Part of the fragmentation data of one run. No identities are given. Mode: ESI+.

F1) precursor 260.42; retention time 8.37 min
M/Z	intensity
113.70	11
135.84	24
184.62	18
204.02	10
219.33	12
224.87	11
227.62	17
241.72	22
242.64	100
245.75	13

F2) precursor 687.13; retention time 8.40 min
M/Z	intensity
356.77	12
358.08	14
359.43	24
428.92	33
429.89	100
430.90	67
431.79	89
447.83	15
669.12	14
686.82	78

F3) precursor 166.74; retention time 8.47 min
M/Z	intensity
104.77	9
119.70	32
120.78	8
134.62	11
138.90	12
148.70	90
152.53	16
166.79	100

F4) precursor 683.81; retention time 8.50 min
M/Z	intensity
354.78	12
358.42	29
428.73	100
683.82	8

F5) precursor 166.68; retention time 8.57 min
M/Z	intensity
104.59	8
119.85	43
120.79	11
134.54	8
138.74	11
148.75	91
149.52	8
152.40	15
164.98	11
166.77	100

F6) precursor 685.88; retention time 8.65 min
M/Z	intensity
354.78	14
355.87	12
356.78	7
358.46	26
359.49	12
360.46	17
428.68	84
429.74	100
430.75	66
685.86	12

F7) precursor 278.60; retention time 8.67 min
M/Z	intensity
139.79	18
148.86	71
166.64	100
204.48	93
221.00	46
233.86	22
242.70	17
259.81	26
260.49	19
278.77	73

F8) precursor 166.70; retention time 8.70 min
M/Z	intensity
106.77	11
119.76	20
120.63	6
122.90	7
124.89	6
148.75	74
149.46	6
152.58	6
166.83	100

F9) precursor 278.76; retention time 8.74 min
M/Z	intensity
148.82	26
156.55	6
162.83	4
166.71	47
204.33	100
260.21	14
260.85	7
264.53	11
278.83	33

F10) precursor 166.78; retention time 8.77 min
M/Z	intensity
104.97	5
107.01	3
119.69	23
120.77	11
124.03	4
134.44	5
148.76	81
152.52	8
166.83	100

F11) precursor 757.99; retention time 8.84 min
M/Z	intensity
266.67	11
280.86	16
282.36	7
297.65	17
298.46	94
354.69	9
358.40	31
428.73	53
502.67	100
740.42	9

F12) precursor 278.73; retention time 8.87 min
M/Z	intensity
148.88	30
166.71	44
203.84	16
204.48	100
218.93	10
242.64	13
248.74	12
260.86	16
264.60	10
278.85	23

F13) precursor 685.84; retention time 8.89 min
M/Z	intensity
354.77	9
358.32	27
359.37	14
360.52	15
428.84	63
429.78	100
430.76	51
445.85	10
651.62	8
685.92	9

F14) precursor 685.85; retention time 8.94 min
M/Z	intensity
354.94	6
355.80	14
356.80	5
358.28	14
359.42	11
360.43	13
428.83	70
429.75	100
430.72	30
685.86	9

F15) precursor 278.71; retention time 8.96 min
M/Z	intensity
147.13	6
148.74	31
166.71	61
180.11	9
204.49	100
220.57	10
222.65	7
242.41	17
260.70	37
278.83	25

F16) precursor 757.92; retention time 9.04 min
M/Z	intensity
266.77	8
280.95	7
282.09	5
298.35	100
325.08	6
358.34	19
414.76	6
428.69	28
502.64	56
757.94	6

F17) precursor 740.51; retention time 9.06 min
M/Z	intensity
350.53	16
581.99	100
637.73	31
642.65	21
664.99	10
693.81	8
696.96	52
720.94	23
730.53	11

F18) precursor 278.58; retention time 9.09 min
M/Z	intensity
112.04	27
148.89	48
166.68	28
197.56	9
204.38	100
232.58	10
260.67	68
262.03	8
262.86	16
263.77	10

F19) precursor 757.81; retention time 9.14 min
M/Z	intensity
266.69	17
280.86	13
282.43	12
297.84	29
298.55	68
354.95	7
358.51	32
414.69	11
428.74	27
502.69	100

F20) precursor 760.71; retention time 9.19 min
M/Z	intensity
282.74	19
298.51	100
299.52	34
300.46	30
428.75	18
430.75	27
502.88	17
503.95	21
504.71	70
742.59	22

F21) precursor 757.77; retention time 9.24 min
M/Z	intensity
280.92	15
297.76	19
298.53	100
344.59	9
354.74	13
358.50	38
414.75	9
428.70	44
502.69	65
757.83	14

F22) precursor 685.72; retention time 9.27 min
M/Z	intensity
298.27	6
354.73	6
355.81	7
357.96	6
358.96	12
360.51	7
428.78	48
429.78	100
430.82	21
667.50	7

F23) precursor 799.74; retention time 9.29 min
M/Z	intensity
409.61	75
492.64	67
646.16	36
685.63	28
686.76	37
695.27	100
696.92	45
776.50	60
798.01	33
800.10	50

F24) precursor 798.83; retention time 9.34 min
M/Z	intensity
315.41	27
412.78	35
417.05	14
424.77	35
454.95	51
694.04	87
709.92	39
752.64	100
778.79	13
799.07	74

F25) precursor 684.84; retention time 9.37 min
M/Z	intensity
354.78	8
358.41	24
359.47	12
428.75	100
429.81	39
444.70	5
446.00	6
684.81	6

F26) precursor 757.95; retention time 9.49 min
M/Z	intensity
266.71	13
280.80	12
282.28	13
297.68	10
298.43	91
354.59	6
358.41	32
428.68	48
502.73	100
757.91	13

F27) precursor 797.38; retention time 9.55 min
M/Z	intensity
625.60	28
638.81	9
694.10	19
706.03	23
723.64	19
764.62	36
768.43	23
778.91	28
779.95	27
797.43	100

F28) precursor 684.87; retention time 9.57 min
M/Z	intensity
284.55	8
354.77	17
355.83	9
358.53	16
359.47	9
428.17	9
428.79	100
429.76	45
684.93	12

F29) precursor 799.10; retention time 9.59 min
M/Z	intensity
570.02	19
708.80	16
710.96	45
714.55	52
738.62	81
750.11	24
762.65	21
778.69	25
781.19	6
798.92	100

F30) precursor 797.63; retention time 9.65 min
M/Z	intensity
603.16	29
736.41	26
761.26	7
770.20	89
797.69	100

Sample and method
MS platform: LCQ Advantage
Preparation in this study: Culture extracts fractionated into seven fractions (A-G), each run in triplicate; LC-MS/MS on an LCQ Advantage ion trap.
Sample: run type: medium control; treatment: untreated
Study: Biofilm inhibitor taurolithocholic acid alters colony morphology, specialized metabolism, and virulence of Pseudomonas aeruginosa
